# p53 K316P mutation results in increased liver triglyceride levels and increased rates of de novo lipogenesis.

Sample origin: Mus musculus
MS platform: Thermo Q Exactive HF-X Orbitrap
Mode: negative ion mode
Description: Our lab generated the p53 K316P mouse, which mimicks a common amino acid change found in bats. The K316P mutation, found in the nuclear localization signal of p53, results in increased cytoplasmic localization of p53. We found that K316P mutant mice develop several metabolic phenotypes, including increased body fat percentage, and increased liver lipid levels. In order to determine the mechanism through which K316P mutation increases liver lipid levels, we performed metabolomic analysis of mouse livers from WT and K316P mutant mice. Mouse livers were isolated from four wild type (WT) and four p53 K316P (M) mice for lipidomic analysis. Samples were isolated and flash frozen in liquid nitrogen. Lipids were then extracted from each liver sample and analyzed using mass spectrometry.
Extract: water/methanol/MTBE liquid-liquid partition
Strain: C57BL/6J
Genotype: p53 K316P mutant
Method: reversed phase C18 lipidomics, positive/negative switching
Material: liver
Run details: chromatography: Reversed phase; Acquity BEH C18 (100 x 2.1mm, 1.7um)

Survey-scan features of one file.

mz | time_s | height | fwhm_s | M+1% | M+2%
794.6538 | 697 | 9.3e5 | 7 | 46 | -
836.5387 | 697 | 8.2e5 | 7 | 44 | -
758.5729 | 697 | 8.1e5 | 9 | 48 | 16
914.5505 | 697 | 6.5e5 | 7 | - | -
863.6551 | 697 | 5.8e5 | 12 | - | -
830.6311 | 697 | 5.1e5 | 7 | - | -
381.2322 | 697 | 3.9e5 | 8 | - | -
982.5392 | 697 | 2.8e5 | 5 | - | -
1338.0757 | 697 | 2.6e5 | 7 | - | -
787.6368 | 697 | 2.6e5 | 8 | - | -
763.6107 | 697 | 2.6e5 | 8 | - | -
702.5830 | 697 | 2.3e5 | 8 | - | -
716.5982 | 697 | 2.1e5 | 5 | - | -
1213.7687 | 697 | 2.0e5 | 7 | - | -
529.3061 | 697 | 1.7e5 | 26 | - | -
1209.7336 | 697 | 1.7e5 | 7 | - | -
432.9916 | 697 | 1.0e5 | 10 | - | -
445.0104 | 697 | 9.5e4 | 8 | - | -
353.2009 | 699 | 1.1e6 | 8 | - | -
1288.0516 | 699 | 1.1e6 | 5 | - | -
339.2003 | 699 | 1.0e6 | 11 | 19 | -
527.4477 | 699 | 9.7e5 | 5 | 33 | -
1262.0382 | 699 | 7.6e5 | 5 | - | -
397.2270 | 699 | 7.0e5 | 8 | 29 | -
683.5296 | 699 | 6.2e5 | 5 | 42 | -
876.6519 | 699 | 5.8e5 | 5 | - | -
1314.0618 | 699 | 5.2e5 | 7 | - | -
297.1532 | 699 | 5.0e5 | 10 | - | -
321.2108 | 699 | 4.3e5 | 10 | - | -
441.2532 | 699 | 4.2e5 | 10 | - | -
1106.7583 | 699 | 3.9e5 | 5 | 83 | -
655.5097 | 699 | 3.6e5 | 5 | - | -
1312.0668 | 699 | 3.4e5 | 5 | 114 | -
784.5880 | 699 | 3.2e5 | 24 | 57 | -
832.5123 | 699 | 3.2e5 | 18 | 55 | -
425.2585 | 699 | 3.2e5 | 8 | - | -
1153.7680 | 699 | 2.6e5 | 5 | - | -
709.5442 | 699 | 2.4e5 | 5 | - | -
675.6674 | 699 | 2.3e5 | 5 | - | -
788.6173 | 699 | 2.1e5 | 7 | - | -
675.4956 | 699 | 2.0e5 | 22 | - | -
235.9260 | 699 | 1.8e5 | 8 | - | -
469.2848 | 699 | 1.7e5 | 8 | - | -
711.5398 | 699 | 1.6e5 | 8 | - | -
853.5808 | 699 | 1.4e5 | 11 | - | -
411.0065 | 699 | 1.3e5 | 20 | - | -
856.5126 | 699 | 1.2e5 | 16 | - | -
796.5490 | 700 | 9.9e5 | 5 | 42 | -
337.2059 | 700 | 4.7e5 | 10 | - | -
1286.0571 | 700 | 4.0e5 | 5 | - | -
485.2796 | 700 | 2.8e5 | 8 | - | -
279.1640 | 700 | 2.5e5 | 8 | - | -
421.2271 | 700 | 2.4e5 | 10 | - | -
281.2490 | 700 | 2.0e5 | 8 | - | -
1594.2168 | 700 | 1.9e5 | 5 | - | -
816.5809 | 700 | 1.9e5 | 16 | - | -
297.2438 | 700 | 1.4e5 | 10 | - | -
807.6161 | 702 | 7.9e5 | 12 | - | -
846.6046 | 702 | 7.3e5 | 5 | - | -
883.6301 | 702 | 2.4e5 | 7 | - | -
266.9868 | 702 | 2.2e5 | 27 | - | -
1596.2385 | 702 | 1.6e5 | 8 | - | -
850.6370 | 703 | 1.0e6 | 4 | - | -
928.6276 | 703 | 8.6e5 | 5 | - | -
848.5776 | 703 | 6.5e5 | 15 | - | -
341.1091 | 703 | 3.2e5 | 16 | - | -
804.5783 | 704 | 7.2e5 | 8 | - | -
704.5586 | 704 | 6.9e5 | 8 | - | -
1675.3326 | 706 | 1.1e6 | 7 | - | -
993.6514 | 706 | 9.1e5 | 5 | - | -
1002.5983 | 706 | 6.5e5 | 5 | - | -
852.6494 | 706 | 3.8e5 | 5 | - | -
1661.3280 | 707 | 1.2e6 | 7 | 112 | -
680.6204 | 708 | 1.2e6 | 9 | - | -
666.5965 | 710 | 1.3e6 | 12 | - | -
680.5766 | 710 | 1.0e6 | 8 | - | -
682.0412 | 710 | 7.7e5 | 17 | - | -
732.5775 | 710 | 7.6e5 | 16 | - | -
681.0366 | 710 | 4.4e5 | 24 | - | -
542.0894 | 710 | 4.3e5 | 17 | - | -
976.5837 | 711 | 1.0e6 | 7 | - | -
726.5830 | 711 | 8.4e5 | 9 | - | -
1703.2878 | 711 | 7.2e5 | 6 | - | -
1051.8114 | 711 | 5.2e5 | 9 | - | -
1608.2946 | 712 | 1.2e6 | 6 | 95 | 96
1635.3085 | 712 | 8.7e5 | 9 | 89 | -
1754.2952 | 712 | 7.2e5 | 7 | - | -
763.5107 | 712 | 5.8e5 | 13 | - | -
677.9826 | 713 | 7.6e5 | 20 | - | -
654.5605 | 715 | 1.2e6 | 5 | 53 | -
967.6348 | 715 | 1.2e6 | 11 | 56 | -
746.5710 | 715 | 1.1e6 | 5 | 44 | -
681.5793 | 715 | 7.2e5 | 5 | - | -
811.5339 | 715 | 4.9e5 | 27 | - | -
654.6049 | 715 | 3.8e5 | 8 | - | -
841.5777 | 715 | 3.7e5 | 7 | - | -
824.6202 | 716 | 6.3e5 | 12 | 53 | -
647.6186 | 716 | 4.6e5 | 8 | - | -
743.5440 | 716 | 3.8e5 | 26 | - | -
889.6188 | 716 | 3.5e5 | 7 | - | -
834.5295 | 717 | 6.7e5 | 26 | - | -
912.6715 | 717 | 6.0e5 | 7 | - | -
743.6083 | 717 | 4.3e5 | 5 | - | -
852.5749 | 717 | 2.1e5 | 20 | - | -
374.9881 | 717 | 1.5e5 | 8 | - | -
1615.3201 | 719 | 9.2e5 | 5 | 120 | 62
927.5766 | 719 | 8.5e5 | 5 | - | -
1567.3159 | 719 | 8.3e5 | 4 | - | -
924.6698 | 719 | 4.4e5 | 7 | - | -
764.5240 | 719 | 4.2e5 | 26 | - | -
285.0164 | 719 | 3.4e5 | 27 | - | -
1665.9542 | 719 | 2.1e5 | 9 | - | -
723.4985 | 719 | 2.0e5 | 24 | - | -
1630.3371 | 720 | 7.8e5 | 4 | - | -
765.6261 | 720 | 4.4e5 | 5 | 72 | -
1000.7394 | 720 | 2.6e5 | 7 | - | -
337.2059 | 720 | 1.9e5 | 24 | - | -
256.0252 | 721 | 3.4e5 | 18 | - | -
893.0406 | 721 | 2.4e5 | 19 | - | -
452.0369 | 721 | 1.6e5 | 9 | - | -
901.6643 | 723 | 9.5e5 | 7 | - | -
710.6317 | 723 | 9.5e5 | 9 | 54 | -
665.6296 | 723 | 7.5e5 | 9 | - | -
1463.9620 | 723 | 2.2e5 | 7 | - | -
627.5611 | 724 | 5.9e5 | 6 | - | -
591.5842 | 724 | 5.7e5 | 7 | - | -
692.6208 | 724 | 4.3e5 | 7 | - | -
640.5898 | 724 | 3.7e5 | 7 | - | -
831.5983 | 724 | 3.7e5 | 19 | - | -
223.0283 | 724 | 3.3e5 | 6 | - | -
415.0013 | 724 | 1.3e5 | 8 | - | -
808.6236 | 726 | 1.0e6 | 8 | 57 | -
1175.8177 | 726 | 6.8e5 | 7 | 93 | -
862.6231 | 726 | 4.3e5 | 18 | - | -
303.0269 | 726 | 3.1e5 | 27 | - | -
828.5772 | 726 | 3.1e5 | 16 | - | -
711.5363 | 726 | 2.6e5 | 8 | - | -
242.9862 | 726 | 2.5e5 | 13 | - | -
1201.8397 | 726 | 2.3e5 | 23 | - | -
856.6066 | 726 | 2.2e5 | 20 | - | -
864.5362 | 726 | 2.0e5 | 20 | - | -
300.9912 | 726 | 1.8e5 | 14 | - | -
363.0068 | 726 | 1.8e5 | 16 | - | -
358.9949 | 726 | 1.7e5 | 18 | - | -
455.0135 | 726 | 1.5e5 | 18 | - | -
327.0061 | 726 | 1.4e5 | 16 | - | -
246.9997 | 726 | 1.4e5 | 12 | - | -
684.6159 | 727 | 1.2e6 | 5 | 45 | -
1782.3305 | 727 | 1.1e6 | 7 | 96 | 50
1636.3258 | 727 | 8.9e5 | 5 | 99 | 66
832.6222 | 727 | 8.0e5 | 7 | - | -
694.6371 | 727 | 7.9e5 | 8 | 46 | -
1799.1162 | 727 | 6.4e5 | 34 | - | -
845.2419 | 727 | 6.3e5 | 8 | - | -
1065.8265 | 727 | 5.6e5 | 8 | 76 | -
1632.3383 | 727 | 5.3e5 | 13 | 105 | -
889.7022 | 727 | 5.2e5 | 10 | - | -
1664.3496 | 727 | 5.1e5 | 5 | - | -
990.6012 | 727 | 4.4e5 | 7 | - | -
929.6385 | 727 | 4.3e5 | 5 | 85 | -
786.0652 | 727 | 4.1e5 | 7 | - | -
1658.3511 | 727 | 3.2e5 | 7 | - | -
853.6446 | 727 | 3.2e5 | 4 | - | -
1701.3266 | 727 | 2.8e5 | 8 | - | -
1801.1214 | 727 | 2.7e5 | 23 | - | -
236.9958 | 727 | 1.9e5 | 18 | - | -
501.0365 | 727 | 1.8e5 | 12 | - | -
235.9261 | 727 | 1.7e5 | 13 | - | -
411.0060 | 727 | 1.6e5 | 16 | - | -
376.9851 | 727 | 1.5e5 | 11 | - | -
471.0078 | 727 | 1.2e5 | 14 | - | -
903.6344 | 728 | 6.2e5 | 8 | 65 | 49
787.6085 | 728 | 5.3e5 | 7 | - | -
1049.6399 | 728 | 5.1e5 | 9 | - | -
991.6040 | 728 | 4.9e5 | 8 | - | -
1850.3093 | 728 | 4.2e5 | 5 | 127 | -
1706.3112 | 728 | 3.7e5 | 5 | - | -
740.5978 | 728 | 3.2e5 | 7 | - | -
813.6728 | 728 | 2.6e5 | 8 | - | -
699.4982 | 728 | 2.3e5 | 24 | - | -
1065.6148 | 728 | 2.1e5 | 7 | - | -
417.0159 | 728 | 2.0e5 | 12 | - | -
525.0179 | 728 | 2.0e5 | 12 | - | -
701.5136 | 728 | 1.9e5 | 16 | - | -
298.9935 | 728 | 1.6e5 | 15 | - | -
459.0268 | 728 | 1.5e5 | 16 | - | -
343.0001 | 728 | 1.5e5 | 14 | - | -
714.5828 | 728 | 1.5e5 | 11 | - | -
681.6213 | 728 | 1.4e5 | 12 | - | -
373.0106 | 728 | 1.3e5 | 18 | - | -
408.9923 | 728 | 1.1e5 | 18 | - | -
1026.7547 | 730 | 6.3e5 | 7 | 67 | -
218.7341 | 730 | 3.5e5 | 7 | - | -
674.5864 | 730 | 2.4e5 | 7 | - | -
740.5232 | 730 | 1.7e5 | 14 | - | -
806.6099 | 731 | 1.2e6 | 5 | 49 | -
642.5607 | 731 | 8.4e5 | 5 | 43 | -
668.5774 | 731 | 6.9e5 | 12 | - | -
669.5805 | 731 | 5.8e5 | 11 | - | -
738.5098 | 731 | 2.8e5 | 23 | - | -
815.6672 | 731 | 2.3e5 | 8 | - | -
1117.6251 | 731 | 2.0e5 | 8 | - | -
485.2799 | 731 | 1.5e5 | 10 | - | -
874.7016 | 732 | 1.3e6 | 5 | - | -
864.6729 | 732 | 7.7e5 | 7 | 63 | -
668.6221 | 732 | 4.8e5 | 8 | 52 | -
782.6095 | 732 | 3.8e5 | 12 | - | -
636.5947 | 732 | 2.9e5 | 7 | - | -
306.9998 | 732 | 1.3e5 | 8 | - | -
756.5931 | 734 | 1.2e6 | 7 | 46 | -
730.5775 | 734 | 3.0e5 | 5 | - | -
264.9909 | 734 | 1.4e5 | 7 | - | -
878.5925 | 734 | 1.3e5 | 8 | - | -
569.0235 | 734 | 1.1e5 | 10 | - | -
910.6623 | 735 | 1.0e6 | 5 | 56 | -
634.6153 | 735 | 6.1e5 | 5 | - | -
1007.7336 | 735 | 4.6e5 | 7 | - | -
941.5926 | 735 | 2.8e5 | 5 | - | -
418.9950 | 735 | 1.6e5 | 7 | - | -
339.0067 | 735 | 1.2e5 | 8 | - | -
492.9915 | 735 | 1.1e5 | 7 | - | -
425.2588 | 735 | 1.1e5 | 7 | - | -
431.0133 | 735 | 1.0e5 | 7 | - | -
498.0422 | 735 | 1.0e5 | 8 | - | -
1198.8192 | 735 | 8.9e4 | 7 | - | -
682.6364 | 736 | 3.0e5 | 5 | - | -
242.1762 | 736 | 2.1e5 | 24 | - | -
909.0366 | 736 | 1.7e5 | 16 | - | -
783.6135 | 736 | 1.5e5 | 8 | - | -
449.0047 | 736 | 1.1e5 | 5 | - | -
531.0270 | 736 | 1.0e5 | 10 | - | -
758.6071 | 738 | 9.4e5 | 7 | 50 | -
972.7374 | 738 | 5.5e5 | 5 | - | -
732.5917 | 738 | 2.5e5 | 5 | - | -
1665.9554 | 738 | 1.6e5 | 8 | - | -
505.0112 | 738 | 1.3e5 | 7 | - | -
464.9987 | 738 | 1.2e5 | 8 | - | -
419.0121 | 738 | 9.5e4 | 10 | - | -
375.0061 | 738 | 9.0e4 | 10 | - | -
825.6867 | 739 | 7.6e5 | 6 | - | -
891.7186 | 739 | 5.3e5 | 7 | - | -
1465.9678 | 739 | 4.4e5 | 27 | 42 | -
397.2270 | 739 | 2.6e5 | 27 | - | -
709.6126 | 740 | 9.2e5 | 8 | - | -
1002.7535 | 740 | 7.3e5 | 4 | - | -
1063.6550 | 740 | 6.7e5 | 16 | - | -
791.5394 | 742 | 1.1e6 | 7 | 52 | -
698.6312 | 742 | 9.4e5 | 8 | - | -
1080.8449 | 742 | 8.0e5 | 8 | - | -
736.6470 | 742 | 7.6e5 | 8 | - | -
1004.6158 | 742 | 6.8e5 | 8 | 68 | -
854.6668 | 742 | 6.6e5 | 8 | - | -
1079.8407 | 742 | 6.4e5 | 12 | - | -
901.7013 | 742 | 5.6e5 | 8 | - | -
850.5625 | 742 | 3.9e5 | 58 | - | -
1664.3595 | 743 | 1.2e6 | 8 | 93 | 84
1810.3599 | 743 | 1.2e6 | 9 | 131 | 86
859.2172 | 743 | 1.1e6 | 8 | 71 | -
800.0757 | 743 | 1.1e6 | 8 | - | -
903.7171 | 743 | 9.2e5 | 7 | 65 | -
799.2477 | 743 | 9.1e5 | 8 | - | -
1759.3510 | 743 | 9.1e5 | 7 | 72 | -
826.6830 | 743 | 6.9e5 | 11 | - | -
728.5976 | 743 | 6.6e5 | 7 | - | -
832.6635 | 743 | 5.9e5 | 8 | - | -
863.5190 | 743 | 5.7e5 | 11 | - | -
867.6571 | 743 | 5.1e5 | 9 | - | -
1734.3418 | 743 | 4.9e5 | 5 | - | -
1463.9602 | 743 | 4.3e5 | 14 | - | -
1134.7527 | 743 | 3.6e5 | 30 | - | -
609.5581 | 743 | 3.4e5 | 12 | - | -
754.6557 | 743 | 3.2e5 | 11 | - | -
794.6221 | 745 | 8.1e5 | 5 | - | -
1732.3431 | 745 | 7.8e5 | 7 | - | -
943.6528 | 745 | 5.4e5 | 9 | 82 | -
1200.8343 | 745 | 3.9e5 | 41 | - | -
973.6719 | 745 | 3.7e5 | 12 | - | -
842.6081 | 746 | 8.1e5 | 5 | - | -
1800.1191 | 746 | 6.5e5 | 18 | - | -
710.6302 | 746 | 6.2e5 | 5 | - | -
862.5942 | 746 | 6.1e5 | 11 | - | -
803.5660 | 746 | 3.9e5 | 60 | - | -
765.5229 | 747 | 1.2e6 | 4 | - | -
1028.7704 | 747 | 1.2e6 | 5 | 62 | -
917.6502 | 747 | 6.9e5 | 16 | 74 | -
985.6378 | 747 | 3.3e5 | 7 | - | -
772.6431 | 749 | 5.1e5 | 11 | - | -
683.6393 | 749 | 4.5e5 | 11 | - | -
392.3904 | 749 | 3.3e5 | 5 | - | -
303.0270 | 749 | 2.8e5 | 44 | - | -
1091.7543 | 749 | 2.2e5 | 45 | - | -
1671.3853 | 750 | 7.0e5 | 4 | 139 | 67
955.6080 | 750 | 5.6e5 | 5 | 58 | -
1076.8389 | 750 | 3.4e5 | 5 | - | -
629.0396 | 750 | 2.2e5 | 44 | - | -
900.7147 | 751 | 6.9e5 | 5 | 39 | -
834.5291 | 751 | 4.6e5 | 46 | - | -
826.6347 | 751 | 4.2e5 | 16 | - | -
1201.8384 | 751 | 2.5e5 | 26 | - | -
428.9976 | 751 | 1.7e5 | 40 | - | -
1221.8530 | 753 | 5.1e5 | 5 | - | -
711.6289 | 753 | 4.9e5 | 5 | - | -
718.6146 | 753 | 3.3e5 | 9 | - | -
685.6129 | 754 | 1.1e6 | 8 | - | -
649.6347 | 754 | 9.9e5 | 8 | 25 | -
686.6076 | 754 | 7.8e5 | 5 | - | -
1123.7813 | 754 | 5.7e5 | 5 | 50 | -
804.5762 | 754 | 4.7e5 | 67 | - | -
811.5337 | 754 | 3.8e5 | 46 | - | -
671.4668 | 754 | 3.6e5 | 46 | 56 | -
242.1761 | 754 | 3.3e5 | 8 | - | -
905.7346 | 754 | 3.2e5 | 5 | - | -
218.7275 | 754 | 2.8e5 | 7 | - | -
1012.7738 | 754 | 2.5e5 | 10 | 80 | -
744.6289 | 754 | 2.4e5 | 7 | - | -
425.2583 | 754 | 2.4e5 | 10 | - | -
1149.7962 | 754 | 2.3e5 | 12 | 62 | -
699.4976 | 754 | 2.2e5 | 16 | - | -
738.5090 | 754 | 2.1e5 | 45 | 58 | -
851.5651 | 754 | 1.8e5 | 42 | - | -
300.9912 | 754 | 1.3e5 | 23 | - | -
487.0203 | 754 | 1.2e5 | 21 | - | -
336.9911 | 754 | 8.5e4 | 19 | - | -
1009.7490 | 755 | 1.2e6 | 7 | 68 | -
309.1745 | 755 | 1.1e6 | 11 | 15 | 98
1028.7718 | 755 | 1.0e6 | 7 | - | -
960.7446 | 755 | 9.3e5 | 5 | 56 | -
339.2002 | 755 | 9.0e5 | 53 | - | -
353.2008 | 755 | 8.8e5 | 11 | 28 | -
397.2270 | 755 | 7.5e5 | 10 | 29 | -
337.2059 | 755 | 5.0e5 | 11 | - | -
762.5091 | 755 | 4.9e5 | 45 | 43 | -
341.1092 | 755 | 4.8e5 | 8 | - | -
321.2108 | 755 | 4.7e5 | 12 | - | -
441.2532 | 755 | 4.7e5 | 10 | - | -
885.5514 | 755 | 4.1e5 | 33 | 78 | 29
297.1533 | 755 | 4.0e5 | 12 | - | -
381.2322 | 755 | 3.5e5 | 14 | - | -
1035.7653 | 755 | 3.3e5 | 10 | 81 | -
744.5549 | 755 | 3.1e5 | 19 | - | -
764.5237 | 755 | 3.0e5 | 44 | - | -
485.2796 | 755 | 2.6e5 | 12 | - | -
423.3273 | 755 | 2.3e5 | 5 | - | -
529.3057 | 755 | 2.1e5 | 12 | - | -
421.2272 | 755 | 1.8e5 | 14 | - | -
279.1640 | 755 | 1.8e5 | 11 | - | -
377.0862 | 755 | 1.7e5 | 7 | - | -
469.2845 | 755 | 1.5e5 | 19 | - | -
333.1357 | 755 | 1.4e5 | 18 | - | -
248.9960 | 755 | 1.2e5 | 18 | - | -
315.0073 | 755 | 1.1e5 | 19 | - | -
255.2333 | 755 | 9.6e4 | 18 | - | -
722.6680 | 757 | 1.1e6 | 7 | 47 | -
706.6370 | 757 | 6.3e5 | 8 | - | -
692.6575 | 757 | 5.9e5 | 7 | 50 | -
758.6452 | 757 | 5.9e5 | 7 | 59 | 29
738.6630 | 757 | 5.7e5 | 8 | 53 | -
728.6341 | 757 | 5.4e5 | 7 | - | -
863.6749 | 757 | 5.3e5 | 7 | 77 | 64
696.6086 | 757 | 4.4e5 | 7 | - | -
660.6314 | 757 | 3.8e5 | 7 | - | -
768.6738 | 757 | 3.0e5 | 5 | - | -
855.5968 | 757 | 2.9e5 | 18 | - | -
1055.7880 | 757 | 2.7e5 | 5 | - | -
768.5510 | 757 | 2.7e5 | 25 | - | -
350.1259 | 757 | 2.1e5 | 10 | - | -
863.6227 | 757 | 1.4e5 | 12 | - | -
435.0072 | 757 | 1.4e5 | 18 | - | -
437.0230 | 757 | 1.3e5 | 42 | - | -
490.9951 | 757 | 1.3e5 | 22 | - | -
495.0074 | 757 | 1.1e5 | 12 | - | -
941.6953 | 758 | 1.0e6 | 5 | 55 | 17
729.6384 | 758 | 7.0e5 | 7 | - | -
831.5972 | 758 | 2.9e5 | 46 | - | -
1009.6837 | 758 | 2.8e5 | 8 | - | -
408.9919 | 758 | 1.4e5 | 22 | - | -
1466.9744 | 758 | 1.3e5 | 14 | - | -
409.3111 | 758 | 8.5e4 | 8 | - | -
1135.7568 | 759 | 2.0e5 | 16 | - | -
555.0078 | 759 | 1.1e5 | 15 | - | -
496.0996 | 759 | 1.1e5 | 15 | - | -
549.0176 | 759 | 9.7e4 | 12 | - | -
453.0182 | 759 | 8.3e4 | 7 | - | -
367.0000 | 759 | 7.9e4 | 14 | - | -
779.5378 | 761 | 7.7e5 | 7 | 28 | -
769.5104 | 761 | 5.3e5 | 7 | 49 | -
378.3748 | 761 | 3.5e5 | 10 | - | -
724.6464 | 761 | 2.3e5 | 5 | - | -
537.0174 | 761 | 1.7e5 | 21 | - | -
464.9977 | 761 | 1.4e5 | 12 | - | -
425.0222 | 761 | 1.4e5 | 5 | - | -
376.9854 | 761 | 1.3e5 | 8 | - | -
701.5126 | 761 | 1.3e5 | 19 | - | -
457.0106 | 761 | 1.2e5 | 15 | - | -
475.0007 | 761 | 1.2e5 | 14 | - | -
290.9870 | 761 | 1.2e5 | 11 | - | -
452.9985 | 761 | 1.1e5 | 12 | - | -
278.9868 | 761 | 1.1e5 | 14 | - | -
476.9984 | 761 | 1.0e5 | 15 | - | -
302.9875 | 761 | 9.5e4 | 14 | - | -
